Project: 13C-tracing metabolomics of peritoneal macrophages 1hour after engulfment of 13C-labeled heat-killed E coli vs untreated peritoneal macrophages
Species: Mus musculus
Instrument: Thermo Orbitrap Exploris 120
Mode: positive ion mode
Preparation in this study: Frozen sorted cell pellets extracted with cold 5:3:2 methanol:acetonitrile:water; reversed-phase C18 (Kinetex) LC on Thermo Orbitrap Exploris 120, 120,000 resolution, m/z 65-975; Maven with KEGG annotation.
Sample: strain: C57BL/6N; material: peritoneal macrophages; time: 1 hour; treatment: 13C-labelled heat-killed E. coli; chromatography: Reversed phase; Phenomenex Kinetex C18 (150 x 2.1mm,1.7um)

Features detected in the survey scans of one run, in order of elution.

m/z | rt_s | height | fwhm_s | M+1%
118.528 | 1 | 3.8e5 | 32 | -
154.990 | 2 | 8.6e5 | 32 | -
81.521 | 2 | 1.1e6 | 2 | -
202.078 | 2 | 1.1e6 | 15 | -
101.011 | 4 | 6.0e4 | 4 | -
81.521 | 6 | 1.2e6 | 5 | -
158.003 | 6 | 5.2e5 | 7 | -
98.510 | 6 | 8.7e4 | 6 | -
98.014 | 6 | 5.9e5 | 11 | -
101.012 | 6 | 6.4e4 | 3 | -
100.510 | 8 | 1.0e6 | 14 | -
81.521 | 9 | 1.1e6 | 2 | -
81.521 | 11 | 1.2e6 | 2 | -
101.012 | 11 | 6.7e4 | 5 | -
112.018 | 13 | 5.1e5 | 11 | -
158.003 | 13 | 5.5e5 | 9 | -
259.894 | 13 | 8.9e4 | 25 | -
91.028 | 14 | 2.2e5 | 8 | -
81.521 | 14 | 1.2e6 | 2 | -
102.034 | 15 | 7.0e5 | 26 | -
83.038 | 16 | 9.8e4 | 4 | -
241.884 | 17 | 1.1e5 | 25 | -
202.078 | 17 | 1.1e6 | 5 | -
83.038 | 18 | 1.1e5 | 4 | -
100.510 | 19 | 9.5e5 | 18 | -
149.956 | 19 | 8.4e4 | 9 | -
90.009 | 19 | 2.3e5 | 24 | -
158.003 | 20 | 5.3e5 | 14 | -
81.521 | 20 | 1.3e6 | 6 | -
112.018 | 23 | 4.5e5 | 2 | -
282.910 | 24 | 1.8e5 | 25 | -
101.012 | 24 | 5.9e4 | 2 | -
303.884 | 25 | 7.5e4 | 23 | -
114.972 | 25 | 2.0e5 | 31 | -
112.018 | 27 | 4.7e5 | 10 | -
184.961 | 28 | 7.1e4 | 23 | -
159.965 | 29 | 8.5e4 | 31 | -
159.962 | 29 | 6.9e4 | 28 | -
199.988 | 29 | 3.1e5 | 32 | -
236.939 | 29 | 1.3e5 | 31 | -
254.949 | 29 | 7.3e4 | 31 | -
186.956 | 30 | 9.2e5 | 30 | -
171.993 | 30 | 3.9e5 | 31 | -
101.012 | 30 | 5.6e4 | 5 | -
201.008 | 30 | 8.8e4 | 31 | -
148.977 | 30 | 2.8e5 | 32 | -
176.972 | 31 | 6.9e5 | 29 | -
130.967 | 31 | 2.6e5 | 31 | -
156.966 | 31 | 1.7e5 | 31 | -
204.967 | 31 | 1.4e5 | 31 | -
151.035 | 32 | 8.2e5 | 1 | -
94.544 | 32 | 1.3e5 | 2 | -
82.022 | 33 | 4.7e5 | 1 | -
74.032 | 33 | 4.3e5 | 1 | -
111.039 | 33 | 3.0e5 | 1 | -
74.033 | 33 | 2.2e5 | 2 | -
227.945 | 33 | 1.1e5 | 2 | -
205.438 | 33 | 9.4e4 | 3 | -
95.044 | 33 | 1.0e6 | 2 | -
94.546 | 33 | 8.5e5 | 2 | -
102.553 | 33 | 8.1e5 | 2 | -
110.542 | 33 | 8.1e5 | 2 | -
94.547 | 33 | 5.5e5 | 2 | -
74.032 | 33 | 4.5e5 | 2 | -
242.000 | 33 | 4.5e5 | 1 | 19
91.543 | 33 | 4.0e5 | 2 | -
129.020 | 33 | 2.8e5 | 2 | -
265.016 | 33 | 2.1e5 | 1 | -
146.030 | 33 | 2.0e5 | 2 | -
255.939 | 33 | 1.8e5 | 2 | -
91.524 | 33 | 1.7e5 | 2 | -
72.028 | 33 | 1.7e5 | 2 | -
243.922 | 33 | 1.4e5 | 2 | -
225.911 | 33 | 1.3e5 | 2 | -
272.942 | 33 | 1.3e5 | 2 | -
139.018 | 33 | 1.2e5 | 2 | -
82.019 | 33 | 1.1e5 | 2 | -
103.053 | 33 | 1.0e5 | 2 | -
96.553 | 33 | 9.5e4 | 2 | -
95.546 | 33 | 9.0e4 | 1 | -
136.008 | 33 | 8.4e4 | 2 | -
92.541 | 33 | 7.6e4 | 2 | -
103.055 | 33 | 6.9e4 | 2 | -
253.011 | 33 | 6.9e4 | 1 | -
211.984 | 33 | 6.3e4 | 1 | -
111.531 | 33 | 5.9e4 | 1 | -
92.043 | 33 | 5.9e4 | 1 | -
123.041 | 33 | 1.1e6 | 2 | 12
110.009 | 33 | 1.0e6 | 2 | 14
239.967 | 33 | 6.1e5 | 1 | 10
102.536 | 33 | 5.9e5 | 2 | -
74.531 | 33 | 5.8e5 | 1 | -
152.036 | 33 | 5.8e5 | 2 | 9
257.977 | 33 | 4.4e5 | 2 | -
100.025 | 33 | 3.7e5 | 2 | -
255.944 | 33 | 3.2e5 | 1 | -
169.046 | 33 | 3.0e5 | 2 | 13
235.000 | 33 | 2.5e5 | 2 | -
84.038 | 33 | 2.1e5 | 2 | -
185.023 | 33 | 2.1e5 | 2 | -
90.028 | 33 | 2.0e5 | 2 | -
250.961 | 33 | 2.0e5 | 2 | -
162.007 | 33 | 1.9e5 | 1 | -
232.928 | 33 | 1.5e5 | 2 | -
70.514 | 33 | 1.4e5 | 2 | -
82.014 | 33 | 1.3e5 | 2 | -
81.014 | 33 | 1.2e5 | 2 | -
266.938 | 33 | 1.2e5 | 2 | -
244.947 | 33 | 1.2e5 | 2 | -
216.951 | 33 | 1.2e5 | 2 | -
111.550 | 33 | 1.2e5 | 1 | -
250.612 | 33 | 1.2e5 | 1 | -
101.528 | 33 | 1.0e5 | 1 | -
103.552 | 33 | 1.0e5 | 1 | -
260.924 | 33 | 1.0e5 | 1 | -
234.961 | 33 | 9.2e4 | 1 | -
280.993 | 33 | 9.2e4 | 1 | -
72.009 | 33 | 9.1e4 | 2 | -
171.006 | 33 | 9.1e4 | 1 | -
168.051 | 33 | 8.9e4 | 2 | -
149.597 | 33 | 8.5e4 | 1 | -
273.955 | 33 | 7.8e4 | 1 | -
325.965 | 33 | 7.4e4 | 1 | -
348.981 | 33 | 7.2e4 | 1 | -
267.013 | 33 | 6.5e4 | 1 | -
100.041 | 33 | 6.5e4 | 2 | -
127.003 | 33 | 6.3e4 | 1 | -
92.040 | 33 | 6.3e4 | 2 | -
102.970 | 33 | 6.3e4 | 2 | -
273.950 | 33 | 6.2e4 | 2 | -
230.890 | 33 | 5.6e4 | 1 | -
250.939 | 33 | 5.5e4 | 1 | -
112.087 | 33 | 7.5e5 | 2 | 6
84.960 | 33 | 4.9e5 | 2 | -
97.992 | 33 | 4.9e5 | 2 | -
99.034 | 33 | 3.1e5 | 2 | -
79.520 | 33 | 2.5e5 | 1 | -
271.916 | 33 | 2.2e5 | 2 | -
141.051 | 33 | 2.1e5 | 2 | -
104.542 | 33 | 2.0e5 | 2 | -
71.529 | 33 | 2.0e5 | 1 | -
115.579 | 33 | 1.9e5 | 1 | -
100.033 | 33 | 1.9e5 | 2 | -
72.081 | 33 | 1.7e5 | 3 | -
108.571 | 33 | 1.2e5 | 1 | -
146.165 | 33 | 1.2e5 | 2 | -
104.030 | 33 | 1.2e5 | 2 | -
226.208 | 33 | 1.0e5 | 2 | -
244.129 | 33 | 9.9e4 | 1 | -
214.918 | 33 | 9.7e4 | 2 | -
119.547 | 33 | 9.7e4 | 1 | -
248.901 | 33 | 8.5e4 | 2 | -
118.035 | 33 | 8.4e4 | 2 | -
97.534 | 33 | 8.2e4 | 1 | -
184.028 | 33 | 7.9e4 | 2 | -
147.516 | 33 | 7.5e4 | 1 | -
111.043 | 33 | 7.1e4 | 2 | -
67.510 | 33 | 6.4e4 | 1 | -
185.983 | 33 | 5.8e4 | 2 | -
147.990 | 33 | 5.7e4 | 1 | -
204.134 | 34 | 6.6e5 | 2 | 10
109.579 | 34 | 6.3e5 | 1 | -
218.150 | 34 | 5.4e5 | 2 | -
129.576 | 34 | 5.3e5 | 1 | -
117.576 | 34 | 5.0e5 | 1 | -
102.571 | 34 | 4.7e5 | 1 | -
258.145 | 34 | 3.3e5 | 1 | -
234.145 | 34 | 3.2e5 | 2 | -
138.089 | 34 | 3.2e5 | 1 | -
262.151 | 34 | 3.1e5 | 2 | -
275.171 | 34 | 2.8e5 | 2 | -
124.584 | 34 | 2.6e5 | 1 | -
131.579 | 34 | 2.3e5 | 1 | -
248.161 | 34 | 2.0e5 | 2 | -
89.108 | 34 | 1.6e5 | 3 | -
100.011 | 34 | 1.4e5 | 1 | -
314.104 | 34 | 1.1e5 | 1 | -
213.098 | 34 | 1.1e5 | 1 | -
149.953 | 34 | 1.0e5 | 1 | -
261.156 | 34 | 9.6e4 | 1 | -
156.593 | 34 | 7.0e4 | 2 | -
80.034 | 34 | 5.9e4 | 1 | -
116.071 | 34 | 1.1e6 | 1 | -
138.114 | 34 | 8.7e5 | 1 | -
163.084 | 34 | 7.5e5 | 1 | -
115.087 | 34 | 5.1e5 | 1 | -
325.161 | 34 | 4.6e5 | 1 | -
163.108 | 34 | 4.4e5 | 1 | -
122.587 | 34 | 3.9e5 | 1 | -
152.130 | 34 | 2.4e5 | 1 | -
298.097 | 34 | 2.4e5 | 1 | -
136.106 | 34 | 2.1e5 | 1 | -
121.088 | 34 | 2.0e5 | 1 | -
257.124 | 34 | 1.7e5 | 1 | -
232.140 | 34 | 1.6e5 | 2 | -
246.156 | 34 | 1.5e5 | 3 | -
276.155 | 34 | 1.5e5 | 1 | -
122.058 | 34 | 1.4e5 | 2 | -
206.119 | 34 | 1.4e5 | 1 | -
270.120 | 34 | 1.3e5 | 1 | -
